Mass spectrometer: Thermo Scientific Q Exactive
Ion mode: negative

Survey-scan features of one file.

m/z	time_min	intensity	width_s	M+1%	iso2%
287.611	2.37	6.2e6	6	30	-
286.603	2.37	1.6e6	6	32	-
320.168	2.37	1.2e6	5	24	-
301.217	2.37	2.0e7	5	24	-
305.248	2.37	6.3e6	5	21	3
307.263	2.37	1.3e6	4	-	-
283.264	2.38	2.6e7	5	19	2
281.248	2.39	2.3e7	5	20	-
328.162	2.39	1.2e6	13	-	-
279.232	2.40	8.7e7	5	20	2
447.133	2.40	4.9e6	5	21	4
282.153	2.40	3.4e6	5	17	5
277.217	2.40	2.7e6	5	18	-
326.121	2.42	9.6e5	5	19	13
255.232	2.42	6.0e7	5	17	1
280.137	2.42	1.5e6	5	19	5
288.619	2.43	4.4e6	6	29	-
253.217	2.43	3.7e6	5	16	-
388.155	2.43	3.5e6	8	26	4
348.177	2.43	1.1e6	7	46	-
241.217	2.43	1.0e6	5	22	-
341.169	2.44	1.1e6	7	-	-
227.201	2.45	3.2e6	5	16	-
299.201	2.45	1.1e6	6	-	-
357.149	2.45	9.7e5	5	27	-
223.170	2.46	9.9e5	5	15	-
258.153	2.46	1.6e6	5	15	-
343.227	2.46	1.1e6	6	24	-
293.175	2.47	3.8e6	5	20	-
129.055	2.47	1.9e6	6	8	-
297.243	2.48	2.2e6	6	19	3
213.186	2.49	1.0e6	6	14	-
253.123	2.49	1.1e7	5	18	-
242.122	2.50	5.9e6	5	14	4
244.137	2.50	5.7e6	5	14	4
199.170	2.51	2.8e6	5	13	-
240.106	2.53	1.2e6	6	14	-
295.609	2.53	3.6e6	6	32	-
269.212	2.53	1.7e6	6	18	7
296.616	2.56	4.0e6	7	29	-
185.154	2.56	1.1e6	7	13	-
299.259	2.58	1.6e6	7	21	-
695.311	2.58	1.1e6	7	37	9
171.139	2.60	3.2e6	5	11	-
138.019	2.60	1.3e6	11	7	-
500.139	2.61	1.1e6	5	29	-
417.231	2.62	1.0e6	5	27	5
165.040	2.64	4.4e6	5	5	7
271.227	2.64	1.6e6	5	19	-
157.123	2.65	9.1e6	5	10	-
343.170	2.65	6.1e6	5	28	3
205.159	2.66	6.9e6	5	15	-
202.090	2.67	7.8e6	6	10	5
329.154	2.67	1.6e6	7	24	-
486.123	2.68	5.3e6	6	26	3
313.078	2.68	4.4e6	7	-	-
555.272	2.69	1.2e7	7	31	5
512.267	2.69	4.4e6	6	29	3
531.272	2.69	1.3e6	7	29	-
119.050	2.69	9.6e5	7	10	-
416.021	2.69	2.0e6	6	10	-
336.159	2.70	9.7e5	11	37	-
211.134	2.71	1.5e6	7	12	-
417.321	2.73	4.7e7	6	24	4
434.265	2.73	1.3e7	7	-	-
507.271	2.73	5.7e6	5	28	-
283.264	2.73	4.4e6	7	20	-
143.107	2.73	4.1e6	6	8	-
374.244	2.74	1.1e7	6	23	3
101.024	2.74	5.7e6	10	6	-
240.058	2.74	2.1e6	5	9	8
223.028	2.74	6.6e6	5	4	10
435.268	2.75	3.1e6	7	15	-
239.059	2.75	1.6e7	5	2	10
80.916	2.75	7.8e6	16	-	-
300.987	2.75	4.0e6	12	9	6
486.227	2.75	2.5e6	6	26	-
189.004	2.75	2.0e6	13	9	-
389.538	2.75	1.6e6	6	20	-
403.305	2.75	1.1e6	6	21	-
411.193	2.75	1.0e6	6	-	-
224.027	2.75	9.9e5	5	9	-
391.296	2.76	7.4e6	6	12	2
78.918	2.76	6.4e6	17	-	-
248.997	2.76	3.1e6	13	-	-
112.971	2.76	2.4e6	12	-	-
389.044	2.76	1.7e6	4	38	-
126.905	2.76	1.3e6	32	-	-
255.232	2.76	1.6e7	6	17	1
153.981	2.76	2.6e6	36	-	-
155.001	2.76	1.1e6	49	-	-
409.195	2.77	1.1e6	6	23	-
389.290	2.77	2.1e8	6	24	-
110.975	2.77	4.9e7	15	1	-
95.952	2.77	2.5e6	11	-	-
375.275	2.77	2.2e6	6	-	-
365.246	2.77	1.3e6	6	-	-
296.616	2.78	3.0e6	6	28	-
216.981	2.78	2.2e6	6	-	-
361.259	2.80	5.6e6	5	20	-
431.300	2.80	2.1e6	5	25	-
297.047	2.80	1.3e6	5	-	-
121.029	2.80	7.7e6	14	8	-
119.017	2.81	1.5e6	41	-	-
473.217	2.82	2.3e7	5	28	5
158.061	2.82	2.3e6	14	12	-
263.628	2.86	4.5e6	6	30	-
445.186	2.86	1.6e6	5	23	5
528.262	2.86	1.4e6	6	27	-
94.980	2.87	1.8e6	34	-	-
488.247	2.87	1.4e6	5	30	-
445.199	2.87	1.1e6	5	-	-
87.008	2.89	4.8e6	9	4	-
165.040	2.89	2.8e6	5	4	7
225.062	2.89	1.8e6	4	5	-
512.268	2.90	1.6e7	6	29	-
516.279	2.90	1.4e6	5	-	-
467.155	2.92	9.6e5	10	28	-
514.283	2.92	6.4e7	5	30	4
115.076	2.92	1.8e6	7	6	-
144.045	2.93	5.6e6	5	10	-
134.894	2.98	1.7e6	3	-	-
410.200	2.98	2.9e6	5	21	-
365.246	3.00	3.2e6	3	21	33
192.066	3.00	1.4e6	7	13	-
330.134	3.00	1.3e6	4	38	-
554.345	3.02	4.1e6	4	28	5
554.301	3.02	1.0e7	5	27	28
602.345	3.02	8.4e6	4	33	7
619.288	3.02	8.3e6	4	32	8
524.277	3.02	4.1e6	4	30	-
626.345	3.02	2.0e6	4	41	-
568.267	3.02	1.6e6	4	31	8
632.300	3.02	1.5e6	4	38	-
480.309	3.02	1.2e6	5	25	-
582.377	3.02	1.2e6	4	32	-
661.275	3.02	1.2e6	4	32	26
452.278	3.02	1.1e6	5	26	-
544.267	3.02	1.1e6	4	29	-
476.278	3.02	1.1e6	4	29	-
578.301	3.03	2.7e7	5	32	30
530.301	3.03	1.2e7	5	27	31
602.301	3.03	6.5e6	5	34	29
500.278	3.03	6.3e6	5	28	3
558.333	3.03	3.6e6	5	33	35
406.167	3.03	3.1e7	32	27	4
556.317	3.03	1.9e6	4	29	31
464.301	3.04	1.4e6	6	27	-
71.013	3.05	2.2e6	15	-	-
92.928	3.16	1.6e6	40	-	-
94.925	3.16	1.1e6	40	-	-
160.842	3.16	1.1e6	3	-	-
162.839	3.16	1.1e6	3	-	-
85.999	3.20	1.0e6	55	-	-
193.979	3.62	1.4e6	74	-	-
195.976	3.65	1.8e6	74	-	-
142.973	3.65	1.6e6	75	-	-
140.976	3.67	1.7e6	76	-	-
158.061	3.97	2.7e6	34	-	-
80.916	4.02	1.3e6	33	-	-
78.919	4.02	1.1e6	32	-	-
293.176	4.04	1.1e6	18	18	2
248.997	4.18	2.7e6	23	11	-
241.073	4.24	1.8e6	4	12	-
70.946	4.28	2.0e6	16	-	-
72.943	4.28	1.5e6	78	-	-
101.024	4.28	1.3e6	25	-	-
87.008	4.29	2.1e6	21	-	-
95.025	4.29	1.1e6	4	6	-
442.143	4.32	4.5e6	10	27	33
850.320	4.32	1.2e6	9	79	-
406.166	4.33	1.5e8	9	29	4
405.906	4.33	1.2e6	7	-	-
402.137	4.33	9.6e5	9	28	31
366.160	4.33	1.3e6	10	26	4
849.317	4.34	2.3e6	9	-	-
406.428	4.34	1.1e6	5	28	-
70.946	4.37	2.1e6	2	-	-
254.981	4.80	1.4e6	33	7	-
150.056	6.50	1.5e6	97	-	-
168.066	6.60	4.5e6	96	-	-
204.043	6.64	1.2e6	94	-	-
329.152	7.02	1.1e6	12	19	-
293.176	7.03	2.9e6	13	-	-
287.611	7.18	1.1e6	3	27	-
512.268	7.19	2.5e6	4	30	-
219.037	7.19	1.4e6	56	-	-
530.301	7.19	5.6e6	4	28	32
602.301	7.19	2.3e6	4	34	29
500.278	7.19	1.7e6	4	29	-
514.283	7.20	1.3e7	4	29	4
578.301	7.20	1.0e7	4	30	31
554.301	7.20	4.4e6	4	27	27
558.333	7.20	1.6e6	4	28	31
524.277	7.20	1.1e6	4	30	-
619.288	7.21	1.8e6	5	34	9
87.009	7.23	1.0e6	13	-	-
409.986	7.51	1.4e6	44	-	-
279.039	7.54	1.7e6	29	-	-
87.972	7.81	7.0e6	45	-	-
301.982	7.81	2.4e6	45	-	-
123.949	7.81	2.3e6	45	-	-
304.063	7.81	2.2e6	32	-	-
248.979	7.81	2.1e6	45	-	-
355.984	7.81	1.9e6	44	-	-
354.985	7.81	1.9e6	45	-	-
250.976	7.81	1.4e6	45	-	-
464.986	7.81	1.1e6	44	-	-
407.989	7.81	1.0e6	43	-	-
140.976	7.81	1.1e7	46	-	-
142.972	7.81	1.1e7	46	-	-
195.976	7.81	9.1e6	48	-	-
70.946	7.81	7.8e6	46	-	-
193.979	7.81	6.9e6	46	-	-
72.943	7.81	6.0e6	45	-	-
329.482	7.81	2.3e6	45	-	-
125.946	7.81	2.3e6	45	-	-
356.982	7.81	2.1e6	45	-	-
328.484	7.81	1.9e6	45	-	-
330.481	7.81	1.9e6	43	-	-
303.979	7.81	1.9e6	45	-	-
462.989	7.81	1.5e6	44	-	-
246.982	7.81	1.3e6	44	-	-
299.985	7.81	1.1e6	44	-	-
327.485	7.81	1.0e6	44	-	-
89.969	7.83	4.7e6	45	-	-
197.973	7.83	4.5e6	45	-	-
144.970	7.83	3.7e6	45	-	-
331.480	7.83	1.1e6	45	-	-
357.981	7.83	1.1e6	45	-	-
199.970	7.83	9.8e5	46	-	-
106.922	7.84	1.3e6	45	-	-
74.940	7.84	1.1e6	45	-	-
108.919	7.84	1.3e6	45	-	-
302.066	7.85	6.9e6	32	-	-
208.061	7.87	3.0e6	10	11	-
124.991	7.93	2.1e6	7	-	-
101.024	7.94	2.3e6	9	5	-
94.925	7.96	1.1e6	56	-	-
100.022	7.98	2.1e6	10	-	-
92.928	7.98	1.7e6	55	-	-
144.012	7.98	2.3e6	10	5	5
115.003	7.99	1.2e6	17	-	-
303.146	7.99	1.1e6	7	16	-
157.036	7.99	1.8e6	18	6	-
155.911	8.01	1.0e6	10	14	76
139.984	8.03	9.9e5	7	-	-
132.012	8.06	2.4e6	15	-	-
261.054	8.06	1.8e6	11	10	4
129.019	8.06	1.2e6	19	-	-
122.975	8.06	1.1e6	15	-	-
134.047	8.08	2.7e6	18	6	-
228.993	8.08	1.5e6	17	-	-
208.985	8.08	1.3e6	20	8	35
226.996	8.09	4.5e6	20	-	-
182.930	8.09	4.0e6	12	13	44
142.998	8.09	1.5e6	21	7	3
134.894	8.09	1.4e6	22	-	-
160.841	8.12	1.2e6	20	-	-
162.839	8.12	1.2e6	21	-	-
211.946	8.14	1.2e6	20	-	-
209.949	8.15	8.4e6	21	-	-
210.949	8.17	1.0e6	19	15	-
195.810	8.26	1.2e6	27	-	-
197.807	8.27	1.5e6	27	-	-
155.001	8.37	1.4e6	72	-	-
92.034	8.49	3.3e6	17	-	-
89.024	8.49	1.9e7	17	4	2
103.040	8.49	1.7e7	12	-	-
189.040	8.59	1.3e7	11	8	1
151.026	8.63	1.1e6	7	7	-
218.207	8.72	1.0e6	5	-	-
281.098	8.75	1.1e7	13	10	-
254.079	8.75	9.0e6	12	10	32
146.082	8.75	1.2e6	11	7	-
218.103	8.76	9.6e7	11	10	1
437.213	8.76	9.9e6	7	19	4
582.198	8.81	1.2e6	12	37	15
588.218	8.82	1.5e6	12	-	-
119.035	8.94	2.0e6	23	5	-
164.004	8.95	9.7e5	16	-	-
203.082	8.97	1.1e7	31	12	1
147.045	8.97	3.0e6	26	-	-
164.071	9.00	7.6e7	28	10	-
137.035	9.05	9.6e5	9	8	-
160.061	9.06	7.1e6	9	7	1
146.966	9.10	3.4e6	23	-	-
130.051	9.10	1.6e6	8	6	-
130.134	9.11	1.3e6	4	-	-
130.039	9.12	1.4e6	7	-	-
201.025	9.13	2.9e6	35	-	-
116.035	9.13	2.4e6	9	5	-
130.041	9.13	1.2e6	2	-	-
175.024	9.17	2.0e6	8	8	-
588.218	9.17	1.6e6	12	-	-
146.045	9.19	6.2e6	6	7	-
128.035	9.20	1.0e7	6	6	-
187.072	9.20	3.2e6	8	8	2
231.098	9.20	2.6e6	8	-	-
185.022	9.20	6.6e6	7	5	2
75.008	9.20	1.7e6	59	-	-
582.198	9.20	1.2e6	12	-	-
237.091	9.21	1.9e7	8	8	5
337.044	9.21	4.9e6	8	11	3
216.098	9.21	2.2e6	8	9	-
360.071	9.21	2.0e6	8	13	3
350.109	9.21	1.1e6	8	17	-
305.044	9.22	3.9e6	7	-	-
130.135	9.26	1.9e6	2	-	-
136.891	9.30	1.9e6	12	-	-
134.894	9.32	6.1e6	12	-	-
130.040	9.33	2.6e6	2	-	-
197.807	9.35	3.3e6	1	-	-
195.810	9.35	2.7e6	1	-	-
199.805	9.35	1.5e6	1	-	-
160.842	9.35	1.1e6	1	-	-
162.839	9.35	1.1e6	1	-	-
130.039	9.36	3.0e6	2	-	-
94.980	9.42	1.3e6	72	-	-
140.035	9.42	1.1e6	13	-	-
130.040	9.49	3.6e6	7	-	-
293.175	9.50	1.4e6	70	19	2
226.075	9.51	1.4e6	29	-	-
130.039	9.52	4.1e6	7	-	-
119.017	9.54	2.1e6	73	-	-
212.090	9.55	2.0e6	32	-	-
130.087	9.58	3.0e8	38	7	-
131.084	9.59	1.0e6	38	-	-
132.091	9.61	1.3e6	34	-	-
130.039	9.64	3.9e6	4	7	-
146.965	9.66	3.5e6	30	-	-
130.040	9.70	3.2e6	4	-	-
209.949	9.71	1.3e6	18	-	-
130.135	9.72	3.7e6	5	-	-
271.003	9.77	1.2e6	67	-	-
124.007	9.84	1.1e8	13	2	5
79.957	9.84	2.7e6	15	-	-
249.021	9.84	5.2e6	9	4	10
124.052	9.90	1.3e6	4	-	-
123.963	9.92	1.3e6	7	-	-
207.050	10.03	1.3e6	10	-	-
210.061	10.03	9.8e5	10	-	-
213.071	10.04	4.3e6	10	-	-
130.134	10.05	1.9e6	2	-	-
130.135	10.12	2.0e6	4	-	-
130.039	10.15	2.2e6	14	7	-
94.030	10.17	1.1e6	31	-	-
130.134	10.17	2.2e6	9	6	-
182.009	10.18	2.1e6	29	-	-
138.019	10.24	1.1e6	45	-	-
130.038	10.32	9.8e5	2	-	-
148.043	10.43	7.2e6	77	6	5
176.092	10.84	2.8e6	45	-	-
146.966	11.11	3.3e6	33	-	-
208.985	11.11	1.2e6	69	-	-
180.066	11.28	1.5e7	80	10	-
141.017	11.49	1.1e7	77	-	-
201.025	11.55	5.9e6	29	-	-
121.029	11.56	2.0e6	394	-	-
222.134	11.57	3.5e6	7	10	-
217.003	11.57	1.1e6	22	-	-
146.045	11.64	1.7e6	5	-	-
423.174	11.64	1.3e6	6	11	-
237.091	11.64	1.2e7	6	8	1
128.035	11.64	9.6e6	5	5	-
185.022	11.64	2.3e6	6	5	-
360.071	11.64	1.1e6	6	-	-
123.962	11.66	1.8e6	1	-	-
337.044	11.66	3.2e6	6	11	3
187.072	11.66	1.9e6	6	-	-
231.098	11.66	1.2e6	6	-	-
362.106	11.66	1.1e6	5	11	-
124.007	11.68	2.0e8	7	2	5
249.021	11.68	9.3e6	5	4	1
216.098	11.68	1.5e6	6	10	-
499.050	11.68	9.8e5	5	12	19
125.006	11.69	1.7e6	6	-	-
79.957	11.70	4.7e6	7	-	-
245.043	11.70	2.8e6	26	7	-
116.071	11.71	9.0e7	13	6	-
305.044	11.71	8.3e6	46	11	2
123.964	11.72	1.9e6	3	-	-
310.090	11.73	6.5e6	9	-	-
123.962	11.75	1.4e6	3	-	-
116.032	11.75	1.2e6	8	-	-
302.155	11.75	6.9e6	10	6	2
379.145	11.81	2.0e6	53	-	-
119.976	11.81	2.9e6	22	3	-
265.082	12.01	1.6e6	10	13	-
224.023	12.14	1.4e6	11	-	-
248.071	12.17	1.4e7	44	-	-
247.068	12.18	1.2e6	43	-	-
185.076	12.23	9.4e7	43	-	-
221.052	12.23	6.3e7	44	-	-
223.049	12.23	2.0e7	44	-	-
167.065	12.23	1.1e7	44	-	-
184.073	12.23	7.8e6	43	-	-
220.049	12.23	5.2e6	43	-	-
244.094	12.23	3.0e6	43	-	-
222.046	12.23	1.7e6	44	-	-
